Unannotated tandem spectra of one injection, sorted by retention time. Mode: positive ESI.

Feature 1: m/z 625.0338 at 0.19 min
moz = [393.9716, 455.9883, 475.9939, 477.9891, 540.0055, 558.0168, 622.0286, 623.0316]
RelativeIntensity = [2, 2, 3, 4, 12, 4, 100, 17]

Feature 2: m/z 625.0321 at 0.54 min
moz = [393.9702, 455.9880, 475.9934, 477.9891, 540.0062, 558.0162, 622.0290, 623.0319]
RelativeIntensity = [2, 2, 3, 5, 12, 4, 100, 18]

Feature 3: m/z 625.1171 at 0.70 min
moz = [393.9706, 455.9868, 475.9916, 477.9891, 540.0062, 558.0163, 622.0287, 623.0319]
RelativeIntensity = [3, 2, 3, 4, 13, 5, 100, 20]

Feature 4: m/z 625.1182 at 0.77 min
moz = [393.9692, 455.9876, 475.9938, 477.9888, 540.0063, 558.0162, 622.0289, 623.0320]
RelativeIntensity = [2, 2, 3, 5, 12, 5, 100, 20]

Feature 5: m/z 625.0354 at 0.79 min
moz = [455.9869, 475.9927, 477.9888, 540.0057, 558.0161, 622.0289, 623.0319]
RelativeIntensity = [2, 2, 5, 12, 4, 100, 18]

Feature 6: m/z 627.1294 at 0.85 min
moz = [139.0385, 395.9752, 477.9935, 540.0017, 541.0059, 542.0073, 560.0259, 623.0297, 624.0338, 625.0363]
RelativeIntensity = [8, 4, 7, 3, 3, 10, 6, 7, 100, 13]

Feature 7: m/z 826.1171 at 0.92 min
moz = [188.0698, 189.0746, 205.0959, 622.0280, 623.0322, 624.0290]
RelativeIntensity = [23, 4, 14, 100, 14, 2]

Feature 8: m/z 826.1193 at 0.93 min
moz = [146.0578, 159.0928, 188.0703, 205.0960, 540.0110, 622.0289, 623.0319]
RelativeIntensity = [2, 2, 36, 9, 2, 100, 15]

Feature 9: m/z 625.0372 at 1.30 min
moz = [393.9693, 455.9878, 475.9935, 477.9883, 540.0060, 558.0159, 622.0286, 623.0314]
RelativeIntensity = [3, 2, 3, 5, 12, 4, 100, 18]

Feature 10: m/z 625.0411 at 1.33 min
moz = [393.9698, 455.9881, 475.9930, 477.9891, 540.0063, 558.0154, 622.0294, 623.0319]
RelativeIntensity = [2, 2, 2, 4, 11, 4, 100, 17]

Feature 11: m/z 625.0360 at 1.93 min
moz = [393.9702, 475.9940, 477.9888, 540.0063, 558.0157, 622.0292, 623.0317]
RelativeIntensity = [2, 3, 4, 11, 4, 100, 18]

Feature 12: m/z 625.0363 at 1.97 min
moz = [393.9704, 455.9871, 475.9929, 477.9889, 540.0060, 558.0162, 622.0286, 623.0320]
RelativeIntensity = [2, 2, 3, 5, 11, 4, 100, 17]

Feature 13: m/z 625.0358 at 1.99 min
moz = [393.9700, 455.9880, 475.9933, 477.9891, 540.0054, 558.0160, 622.0292, 623.0313]
RelativeIntensity = [2, 2, 3, 4, 11, 4, 100, 17]

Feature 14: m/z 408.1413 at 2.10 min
moz = [166.0445, 175.0498, 194.0794, 195.0872, 204.0616, 217.0696, 232.0716, 241.0760, 287.0654, 320.1053]
RelativeIntensity = [24, 13, 13, 14, 29, 37, 91, 100, 16, 28]

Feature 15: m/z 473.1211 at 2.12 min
moz = [84.9596, 102.9701, 138.9908, 195.0824, 241.0840, 279.0399, 297.0507, 298.0530, 315.0609, 316.0658]
RelativeIntensity = [53, 16, 4, 5, 4, 22, 60, 7, 100, 11]

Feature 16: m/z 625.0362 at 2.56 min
moz = [393.9723, 455.9872, 475.9926, 477.9886, 540.0057, 558.0165, 622.0286, 623.0319]
RelativeIntensity = [2, 2, 2, 4, 10, 4, 100, 17]

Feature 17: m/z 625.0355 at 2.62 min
moz = [393.9698, 475.9928, 477.9892, 540.0054, 558.0157, 622.0291, 623.0320]
RelativeIntensity = [2, 3, 4, 11, 4, 100, 17]

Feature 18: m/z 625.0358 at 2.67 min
moz = [393.9698, 455.9869, 475.9926, 477.9890, 540.0063, 558.0168, 622.0287, 623.0318]
RelativeIntensity = [2, 2, 3, 5, 12, 4, 100, 17]

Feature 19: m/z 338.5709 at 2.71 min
moz = [91.0514, 119.0487, 147.0436, 148.0469]
RelativeIntensity = [3, 29, 100, 13]

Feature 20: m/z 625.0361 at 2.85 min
moz = [393.9702, 455.9858, 475.9942, 477.9888, 540.0052, 558.0165, 622.0290, 623.0323]
RelativeIntensity = [3, 2, 3, 5, 12, 4, 100, 18]

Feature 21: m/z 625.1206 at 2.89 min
moz = [393.9702, 413.9761, 415.9725, 455.9882, 475.9934, 477.9887, 540.0059, 558.0159, 622.0287, 623.0321]
RelativeIntensity = [3, 2, 2, 3, 3, 5, 13, 5, 100, 21]

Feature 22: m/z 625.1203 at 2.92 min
moz = [393.9699, 413.9758, 455.9881, 475.9937, 477.9892, 540.0057, 541.0070, 558.0170, 622.0292, 623.0322]
RelativeIntensity = [3, 2, 3, 3, 6, 14, 2, 5, 100, 21]

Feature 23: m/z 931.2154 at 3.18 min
moz = [139.0386, 140.0400, 151.0391, 153.0182, 289.0696, 307.0861, 459.0917, 460.0977, 485.0733, 685.0662]
RelativeIntensity = [100, 6, 15, 8, 42, 8, 20, 5, 11, 7]

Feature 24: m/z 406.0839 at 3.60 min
moz = [143.0007, 158.9952, 201.0061, 219.0158, 237.0287, 303.0498, 304.0532, 359.0090, 377.0186, 395.0271]
RelativeIntensity = [4, 4, 13, 17, 13, 100, 16, 8, 24, 20]

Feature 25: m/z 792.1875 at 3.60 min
moz = [145.0475, 303.0497, 304.0569, 325.0562, 365.0776, 406.0833, 449.0972, 493.1522, 509.1163, 510.1273]
RelativeIntensity = [10, 100, 13, 13, 12, 10, 10, 63, 60, 11]

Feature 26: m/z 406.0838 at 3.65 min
moz = [161.0106, 201.0066, 219.0167, 237.0271, 303.0491, 304.0539, 305.0529, 359.0053, 377.0180, 395.0278]
RelativeIntensity = [5, 8, 13, 14, 100, 16, 4, 4, 12, 11]

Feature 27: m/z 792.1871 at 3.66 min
moz = [303.0500, 304.0529, 365.0741, 383.0853, 465.0987, 491.1081, 492.1106, 493.1541, 494.1567, 509.1165]
RelativeIntensity = [100, 13, 6, 17, 6, 22, 7, 39, 5, 5]

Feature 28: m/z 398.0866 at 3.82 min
moz = [153.0184, 189.0036, 201.0062, 203.0212, 219.0168, 237.0282, 287.0543, 288.0589, 361.0240, 379.0331]
RelativeIntensity = [4, 4, 8, 5, 14, 21, 100, 22, 15, 15]

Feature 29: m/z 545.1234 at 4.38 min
moz = [147.0436, 148.0470, 219.0150, 237.0276, 291.0379, 303.0452, 329.0551, 347.0642, 365.0764, 491.1073]
RelativeIntensity = [100, 17, 11, 16, 6, 7, 7, 12, 19, 20]

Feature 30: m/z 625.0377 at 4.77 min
moz = [393.9698, 455.9870, 475.9925, 477.9890, 540.0060, 558.0157, 622.0291, 623.0319]
RelativeIntensity = [2, 2, 2, 5, 12, 4, 100, 17]

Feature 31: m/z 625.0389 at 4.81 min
moz = [393.9700, 475.9937, 477.9896, 540.0059, 558.0174, 622.0289, 623.0322]
RelativeIntensity = [2, 3, 5, 11, 4, 100, 17]

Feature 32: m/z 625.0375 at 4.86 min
moz = [393.9691, 475.9926, 477.9888, 540.0051, 558.0147, 622.0287, 623.0312]
RelativeIntensity = [2, 2, 4, 11, 4, 100, 16]

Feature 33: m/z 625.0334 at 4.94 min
moz = [393.9707, 455.9863, 475.9942, 477.9887, 540.0056, 558.0156, 622.0291, 623.0322]
RelativeIntensity = [2, 2, 2, 4, 11, 4, 100, 18]

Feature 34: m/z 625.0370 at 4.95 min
moz = [393.9697, 455.9876, 475.9932, 477.9896, 540.0053, 558.0157, 622.0286, 623.0319]
RelativeIntensity = [3, 3, 3, 5, 12, 4, 100, 17]

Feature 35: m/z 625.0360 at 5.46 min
moz = [475.9935, 477.9899, 540.0057, 558.0159, 622.0287, 623.0308]
RelativeIntensity = [3, 4, 11, 4, 100, 18]

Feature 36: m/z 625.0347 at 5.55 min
moz = [393.9702, 455.9867, 475.9932, 477.9894, 540.0062, 558.0158, 622.0289, 623.0317]
RelativeIntensity = [2, 2, 2, 4, 12, 4, 100, 17]

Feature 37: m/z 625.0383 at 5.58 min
moz = [393.9694, 455.9882, 475.9934, 477.9896, 540.0054, 558.0160, 622.0289, 623.0320]
RelativeIntensity = [2, 2, 3, 4, 12, 4, 100, 17]

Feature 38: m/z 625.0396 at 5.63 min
moz = [393.9704, 455.9863, 475.9925, 477.9895, 540.0056, 558.0168, 622.0291, 623.0326]
RelativeIntensity = [2, 2, 3, 5, 11, 4, 100, 17]

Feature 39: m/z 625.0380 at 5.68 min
moz = [393.9698, 475.9933, 477.9883, 540.0052, 558.0163, 622.0287, 623.0318]
RelativeIntensity = [2, 2, 4, 11, 4, 100, 18]

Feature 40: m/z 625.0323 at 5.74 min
moz = [393.9708, 455.9874, 475.9942, 477.9886, 540.0061, 558.0169, 622.0292, 623.0319]
RelativeIntensity = [2, 2, 3, 4, 11, 4, 100, 17]

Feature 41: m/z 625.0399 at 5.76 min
moz = [393.9715, 475.9941, 477.9892, 540.0067, 558.0168, 622.0292, 623.0315]
RelativeIntensity = [2, 3, 5, 11, 4, 100, 17]

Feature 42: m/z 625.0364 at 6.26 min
moz = [393.9695, 455.9871, 475.9941, 477.9890, 540.0058, 558.0172, 622.0289, 623.0316]
RelativeIntensity = [3, 2, 3, 5, 12, 4, 100, 17]

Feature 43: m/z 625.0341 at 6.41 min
moz = [393.9706, 475.9928, 477.9894, 540.0054, 558.0157, 622.0286, 623.0316]
RelativeIntensity = [2, 2, 4, 11, 4, 100, 17]

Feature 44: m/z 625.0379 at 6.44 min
moz = [393.9699, 455.9875, 475.9924, 477.9890, 540.0061, 558.0163, 622.0288, 623.0319]
RelativeIntensity = [2, 2, 2, 4, 11, 4, 100, 17]

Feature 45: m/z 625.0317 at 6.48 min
moz = [393.9694, 455.9867, 475.9927, 477.9897, 540.0057, 558.0170, 622.0291, 623.0319]
RelativeIntensity = [3, 2, 3, 4, 11, 4, 100, 17]

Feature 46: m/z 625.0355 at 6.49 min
moz = [393.9715, 455.9872, 475.9948, 477.9893, 540.0064, 558.0158, 622.0294, 623.0327]
RelativeIntensity = [2, 2, 3, 5, 12, 4, 100, 18]

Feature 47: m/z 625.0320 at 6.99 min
moz = [393.9691, 455.9866, 475.9937, 477.9893, 540.0058, 558.0179, 622.0291, 623.0322]
RelativeIntensity = [2, 2, 3, 4, 11, 4, 100, 17]

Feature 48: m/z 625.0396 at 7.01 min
moz = [393.9711, 475.9929, 477.9887, 540.0061, 558.0157, 622.0291, 623.0315]
RelativeIntensity = [3, 2, 4, 12, 4, 100, 17]

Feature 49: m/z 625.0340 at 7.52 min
moz = [393.9698, 455.9859, 475.9925, 477.9885, 540.0060, 558.0164, 622.0290, 623.0325]
RelativeIntensity = [2, 2, 2, 4, 12, 4, 100, 17]

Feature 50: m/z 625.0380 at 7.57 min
moz = [475.9922, 477.9895, 540.0055, 558.0164, 622.0289, 623.0322]
RelativeIntensity = [2, 4, 10, 4, 100, 18]

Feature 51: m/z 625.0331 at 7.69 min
moz = [393.9705, 455.9868, 475.9936, 477.9886, 540.0064, 558.0161, 622.0291, 623.0315]
RelativeIntensity = [2, 2, 3, 5, 12, 4, 100, 17]

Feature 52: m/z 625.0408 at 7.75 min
moz = [393.9714, 455.9869, 475.9927, 477.9888, 540.0056, 558.0157, 622.0293, 623.0318]
RelativeIntensity = [2, 2, 3, 5, 11, 5, 100, 17]

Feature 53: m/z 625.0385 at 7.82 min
moz = [393.9705, 455.9880, 475.9919, 477.9892, 540.0057, 558.0160, 622.0291, 623.0318]
RelativeIntensity = [3, 3, 3, 5, 12, 5, 100, 18]

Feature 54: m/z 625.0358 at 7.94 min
moz = [393.9711, 455.9871, 475.9930, 477.9903, 540.0063, 558.0140, 622.0291, 623.0316]
RelativeIntensity = [2, 2, 3, 4, 11, 4, 100, 17]

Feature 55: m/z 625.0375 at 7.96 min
moz = [393.9704, 455.9861, 475.9931, 477.9884, 540.0060, 558.0169, 622.0293, 623.0318]
RelativeIntensity = [3, 2, 3, 5, 12, 4, 100, 17]

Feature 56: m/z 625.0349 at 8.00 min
moz = [393.9695, 455.9886, 475.9941, 477.9884, 540.0054, 558.0163, 622.0287, 623.0322]
RelativeIntensity = [2, 2, 3, 4, 11, 4, 100, 18]

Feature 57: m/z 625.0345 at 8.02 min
moz = [475.9931, 477.9898, 540.0059, 558.0156, 622.0289, 623.0316]
RelativeIntensity = [3, 4, 11, 4, 100, 17]

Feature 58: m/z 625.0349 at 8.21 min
moz = [393.9706, 455.9850, 475.9929, 477.9897, 540.0064, 558.0162, 622.0293, 623.0316]
RelativeIntensity = [2, 2, 2, 4, 12, 4, 100, 18]

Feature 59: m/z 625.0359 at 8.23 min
moz = [393.9718, 475.9929, 477.9890, 540.0064, 558.0157, 622.0291, 623.0326]
RelativeIntensity = [2, 2, 5, 11, 4, 100, 17]

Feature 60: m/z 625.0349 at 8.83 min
moz = [393.9701, 475.9926, 477.9883, 540.0060, 558.0156, 622.0287, 623.0317]
RelativeIntensity = [2, 2, 4, 11, 4, 100, 16]

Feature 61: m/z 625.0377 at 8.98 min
moz = [393.9700, 455.9879, 475.9937, 477.9894, 540.0057, 558.0153, 622.0292, 623.0320]
RelativeIntensity = [3, 2, 3, 5, 11, 4, 100, 18]

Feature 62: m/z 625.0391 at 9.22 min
moz = [393.9690, 413.9762, 455.9876, 475.9935, 477.9890, 540.0060, 558.0175, 622.0291, 623.0321]
RelativeIntensity = [3, 2, 2, 3, 5, 13, 4, 100, 18]

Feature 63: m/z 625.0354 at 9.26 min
moz = [393.9709, 455.9872, 475.9922, 477.9890, 540.0057, 558.0146, 622.0287, 623.0315]
RelativeIntensity = [2, 2, 2, 5, 11, 4, 100, 17]

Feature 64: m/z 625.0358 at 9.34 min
moz = [393.9703, 455.9864, 475.9933, 477.9889, 540.0060, 558.0166, 622.0290, 623.0320]
RelativeIntensity = [3, 2, 3, 5, 12, 4, 100, 16]

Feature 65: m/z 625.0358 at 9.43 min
moz = [393.9683, 475.9924, 477.9892, 540.0054, 558.0162, 622.0289, 623.0314]
RelativeIntensity = [2, 2, 5, 11, 4, 100, 17]

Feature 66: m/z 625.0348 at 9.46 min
moz = [393.9692, 455.9867, 475.9926, 477.9894, 540.0050, 558.0148, 622.0289, 623.0320]
RelativeIntensity = [3, 2, 3, 4, 11, 4, 100, 17]

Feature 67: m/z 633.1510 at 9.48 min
moz = [361.0285, 633.1495]
RelativeIntensity = [5, 100]

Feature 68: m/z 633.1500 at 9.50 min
moz = [225.0578, 226.0457, 285.0020, 299.0578, 301.0584, 355.0699, 356.0714, 357.0660, 360.0316, 633.1500]
RelativeIntensity = [3, 2, 2, 2, 4, 5, 3, 5, 2, 100]

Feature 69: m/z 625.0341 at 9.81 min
moz = [393.9701, 475.9940, 477.9897, 540.0062, 558.0169, 622.0289, 623.0321]
RelativeIntensity = [2, 2, 4, 11, 4, 100, 17]

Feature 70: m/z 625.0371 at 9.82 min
moz = [393.9699, 455.9879, 475.9918, 477.9893, 540.0051, 558.0156, 622.0288, 623.0317]
RelativeIntensity = [3, 2, 3, 5, 12, 4, 100, 17]

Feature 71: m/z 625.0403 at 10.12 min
moz = [393.9707, 475.9932, 477.9894, 540.0060, 558.0162, 622.0288, 623.0313]
RelativeIntensity = [2, 2, 4, 12, 4, 100, 17]

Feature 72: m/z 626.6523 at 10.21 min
moz = [476.9948, 478.9903, 540.0043, 541.0086, 542.0134, 559.0198, 622.0321, 623.0316, 624.0351, 625.0333]
RelativeIntensity = [7, 7, 4, 19, 6, 5, 5, 100, 58, 6]

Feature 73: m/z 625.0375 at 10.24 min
moz = [393.9708, 475.9929, 477.9886, 540.0063, 558.0168, 622.0287, 623.0318]
RelativeIntensity = [2, 2, 4, 11, 4, 100, 17]

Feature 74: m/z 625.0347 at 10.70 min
moz = [393.9693, 475.9936, 477.9896, 540.0059, 558.0167, 622.0290, 623.0320]
RelativeIntensity = [2, 3, 5, 12, 4, 100, 17]

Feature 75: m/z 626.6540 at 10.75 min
moz = [476.9957, 477.9901, 478.9890, 540.0063, 541.0072, 542.0093, 559.0149, 623.0319, 624.0338, 625.0363]
RelativeIntensity = [4, 5, 5, 7, 13, 5, 6, 100, 61, 6]

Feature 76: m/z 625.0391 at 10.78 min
moz = [393.9695, 475.9918, 477.9881, 540.0049, 558.0159, 622.0287, 623.0318]
RelativeIntensity = [2, 2, 4, 11, 4, 100, 17]

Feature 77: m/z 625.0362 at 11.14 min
moz = [393.9700, 455.9868, 475.9927, 477.9891, 540.0054, 558.0165, 622.0291, 623.0322]
RelativeIntensity = [2, 2, 3, 5, 11, 4, 100, 17]

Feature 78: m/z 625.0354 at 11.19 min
moz = [393.9696, 475.9929, 477.9884, 540.0057, 558.0159, 622.0287, 623.0317]
RelativeIntensity = [2, 3, 4, 12, 4, 100, 17]

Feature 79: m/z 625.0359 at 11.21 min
moz = [393.9695, 455.9872, 475.9938, 477.9898, 540.0057, 558.0162, 622.0287, 623.0325]
RelativeIntensity = [2, 2, 3, 4, 11, 4, 100, 17]

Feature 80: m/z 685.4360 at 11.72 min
moz = [685.4360]
RelativeIntensity = [100]

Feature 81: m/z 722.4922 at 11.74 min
moz = [495.2637, 496.2748, 551.3264, 552.3330, 607.3918, 608.3917, 663.4551, 664.4607, 685.4359, 686.4431]
RelativeIntensity = [28, 8, 23, 9, 26, 8, 17, 8, 100, 30]

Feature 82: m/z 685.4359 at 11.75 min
moz = [685.2852, 685.4359]
RelativeIntensity = [1, 100]

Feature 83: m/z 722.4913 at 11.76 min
moz = [495.2687, 496.2632, 551.3254, 552.3285, 607.3931, 608.3909, 663.4531, 664.4609, 685.4384, 686.4448]
RelativeIntensity = [24, 11, 20, 10, 24, 10, 21, 13, 100, 27]

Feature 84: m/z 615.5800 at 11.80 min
moz = [615.4597, 615.5809]
RelativeIntensity = [1, 100]

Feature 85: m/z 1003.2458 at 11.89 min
moz = [355.0713, 356.0684, 359.0291, 1003.2430]
RelativeIntensity = [11, 5, 5, 100]

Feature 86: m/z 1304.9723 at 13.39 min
moz = [622.0316, 681.9503, 701.9589, 702.9578, 703.9589, 704.9548, 705.9805, 711.9601, 712.9637, 1304.9634]
RelativeIntensity = [5, 2, 100, 11, 48, 5, 4, 9, 3, 15]

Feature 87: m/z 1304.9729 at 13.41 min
moz = [282.8794, 622.0302, 701.9618, 702.9647, 703.9585, 704.9537, 705.9717, 711.9583, 713.9562, 1304.9854]
RelativeIntensity = [3, 10, 100, 13, 47, 5, 4, 4, 4, 9]

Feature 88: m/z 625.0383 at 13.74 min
moz = [393.9696, 455.9876, 475.9938, 477.9889, 540.0059, 558.0157, 622.0291, 623.0319]
RelativeIntensity = [2, 2, 3, 4, 11, 4, 100, 18]

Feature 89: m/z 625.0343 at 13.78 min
moz = [393.9692, 455.9869, 475.9937, 477.9894, 540.0054, 558.0158, 622.0288, 623.0318]
RelativeIntensity = [2, 2, 2, 4, 11, 4, 100, 17]

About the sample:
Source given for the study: food metagenome
Instrument: maXis
Preparation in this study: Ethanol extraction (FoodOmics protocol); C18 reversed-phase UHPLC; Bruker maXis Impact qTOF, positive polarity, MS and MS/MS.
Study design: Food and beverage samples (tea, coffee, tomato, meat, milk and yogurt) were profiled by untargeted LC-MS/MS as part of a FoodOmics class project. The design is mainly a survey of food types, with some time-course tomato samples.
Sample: material: Black tea; extract: ethanol; method: C18 reversed-phase UHPLC, maXis Impact, positive mode
Study: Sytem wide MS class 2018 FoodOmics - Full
